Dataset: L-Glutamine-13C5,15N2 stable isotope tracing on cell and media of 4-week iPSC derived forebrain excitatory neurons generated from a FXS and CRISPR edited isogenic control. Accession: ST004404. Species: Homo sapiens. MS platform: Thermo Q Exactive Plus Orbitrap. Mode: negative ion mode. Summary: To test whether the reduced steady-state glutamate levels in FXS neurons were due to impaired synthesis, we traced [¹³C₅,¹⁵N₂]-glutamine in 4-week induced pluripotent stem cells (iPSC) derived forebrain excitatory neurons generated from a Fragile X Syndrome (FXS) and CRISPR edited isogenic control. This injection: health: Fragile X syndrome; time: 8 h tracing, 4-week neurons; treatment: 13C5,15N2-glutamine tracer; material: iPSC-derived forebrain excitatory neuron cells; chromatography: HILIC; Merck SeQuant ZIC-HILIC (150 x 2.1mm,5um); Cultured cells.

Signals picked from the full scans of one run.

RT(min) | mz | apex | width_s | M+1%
7.48 | 379.069 | 1.1e6 | 10 | -
7.50 | 197.807 | 9.7e5 | 10 | -
7.52 | 116.070 | 3.6e6 | 7 | -
7.57 | 293.010 | 9.0e5 | 7 | 6
7.59 | 89.023 | 9.6e6 | 4 | -
7.59 | 76.969 | 1.1e6 | 9 | -
7.62 | 215.032 | 8.8e7 | 14 | 7
7.62 | 85.028 | 3.7e6 | 6 | -
7.64 | 160.061 | 1.4e6 | 21 | 8
7.64 | 95.013 | 1.1e6 | 7 | -
7.64 | 75.007 | 1.0e6 | 6 | -
7.66 | 119.034 | 3.4e6 | 7 | -
7.66 | 125.023 | 1.4e6 | 9 | -
7.66 | 72.992 | 9.5e5 | 7 | -
7.69 | 143.034 | 3.6e6 | 4 | -
7.69 | 87.007 | 2.5e6 | 11 | -
7.69 | 83.012 | 1.2e6 | 11 | -
7.71 | 71.012 | 1.1e7 | 8 | -
7.72 | 355.118 | 7.3e6 | 10 | 13
7.73 | 298.114 | 2.8e7 | 11 | 11
7.76 | 118.050 | 6.8e7 | 13 | 4
7.76 | 193.065 | 2.7e7 | 10 | 6
7.76 | 89.023 | 1.6e7 | 14 | -
7.76 | 143.034 | 3.9e6 | 6 | -
7.76 | 74.023 | 3.4e6 | 11 | -
7.76 | 211.075 | 2.9e6 | 11 | 6
7.76 | 373.129 | 1.6e6 | 10 | 18
7.76 | 75.007 | 1.4e6 | 7 | -
7.78 | 165.040 | 3.1e7 | 11 | 6
7.78 | 353.090 | 4.1e6 | 10 | 14
7.78 | 306.100 | 1.0e6 | 10 | 14
7.80 | 352.094 | 1.1e6 | 10 | -
7.85 | 71.012 | 1.2e7 | 8 | -
7.85 | 224.093 | 1.1e7 | 13 | 3
7.86 | 502.175 | 2.7e6 | 10 | 15
7.88 | 130.086 | 5.0e6 | 4 | -
7.88 | 116.070 | 2.9e6 | 7 | -
7.88 | 313.129 | 8.9e5 | 16 | -
7.88 | 314.126 | 5.7e7 | 17 | 7
7.88 | 283.030 | 8.8e5 | 37 | -
7.90 | 313.122 | 1.3e6 | 16 | -
7.90 | 295.043 | 1.3e6 | 12 | 10
7.92 | 282.065 | 1.5e6 | 14 | 10
7.92 | 75.007 | 1.5e6 | 7 | -
7.92 | 97.028 | 9.2e5 | 21 | -
7.93 | 546.173 | 2.9e6 | 22 | -
7.93 | 311.169 | 8.8e5 | 31 | -
7.95 | 368.109 | 1.5e7 | 23 | -
7.95 | 547.169 | 1.0e7 | 23 | -
7.95 | 88.039 | 1.4e6 | 8 | -
7.95 | 401.076 | 1.2e6 | 10 | -
7.97 | 154.061 | 5.6e7 | 11 | 7
7.97 | 143.034 | 7.4e6 | 8 | 7
7.97 | 334.126 | 1.8e6 | 10 | 12
7.97 | 73.028 | 1.3e6 | 14 | -
7.97 | 160.081 | 1.2e6 | 11 | -
7.97 | 93.044 | 1.0e6 | 11 | -
7.97 | 367.105 | 1.0e8 | 24 | -
7.97 | 366.109 | 2.6e7 | 24 | -
7.97 | 220.101 | 4.0e6 | 23 | -
7.97 | 369.110 | 3.0e6 | 24 | 13
7.99 | 113.023 | 3.6e7 | 28 | 6
7.99 | 179.055 | 3.0e7 | 14 | 6
7.99 | 89.023 | 2.8e7 | 6 | 4
7.99 | 71.012 | 2.1e7 | 10 | 4
7.99 | 85.028 | 8.0e6 | 11 | 5
7.99 | 119.034 | 6.4e6 | 18 | 4
7.99 | 359.120 | 5.0e6 | 11 | 17
7.99 | 237.091 | 4.4e6 | 26 | -
7.99 | 131.034 | 3.7e6 | 25 | -
7.99 | 95.012 | 2.4e6 | 16 | -
7.99 | 548.173 | 2.3e6 | 21 | -
7.99 | 83.012 | 2.0e6 | 8 | -
7.99 | 149.045 | 1.9e6 | 18 | -
7.99 | 72.992 | 1.8e6 | 13 | -
8.02 | 161.045 | 2.8e7 | 31 | 7
8.02 | 101.023 | 1.7e7 | 28 | -
8.02 | 194.083 | 4.3e6 | 11 | -
8.02 | 87.007 | 4.0e6 | 16 | 3
8.02 | 125.023 | 2.3e6 | 27 | 8
8.02 | 75.007 | 1.8e6 | 11 | -
8.02 | 76.969 | 1.3e6 | 16 | -
8.02 | 225.061 | 9.9e5 | 16 | -
8.02 | 99.007 | 9.1e5 | 33 | -
8.04 | 195.050 | 1.9e7 | 14 | 7
8.04 | 281.027 | 3.2e6 | 11 | 9
8.04 | 316.115 | 1.3e6 | 15 | -
8.04 | 97.028 | 1.2e6 | 10 | -
8.04 | 106.040 | 1.1e6 | 4 | -
8.06 | 555.155 | 1.2e6 | 10 | -
8.09 | 332.136 | 3.0e7 | 10 | 8
8.09 | 94.979 | 9.5e6 | 47 | -
8.09 | 152.065 | 2.2e6 | 8 | -
8.11 | 107.035 | 9.9e5 | 6 | -
8.11 | 152.062 | 9.5e5 | 14 | -
8.13 | 145.061 | 2.8e6 | 17 | -
8.13 | 383.100 | 2.7e6 | 11 | 16
8.13 | 85.028 | 2.2e6 | 4 | -
8.13 | 154.076 | 2.0e6 | 17 | -
8.13 | 146.058 | 1.7e6 | 10 | 16
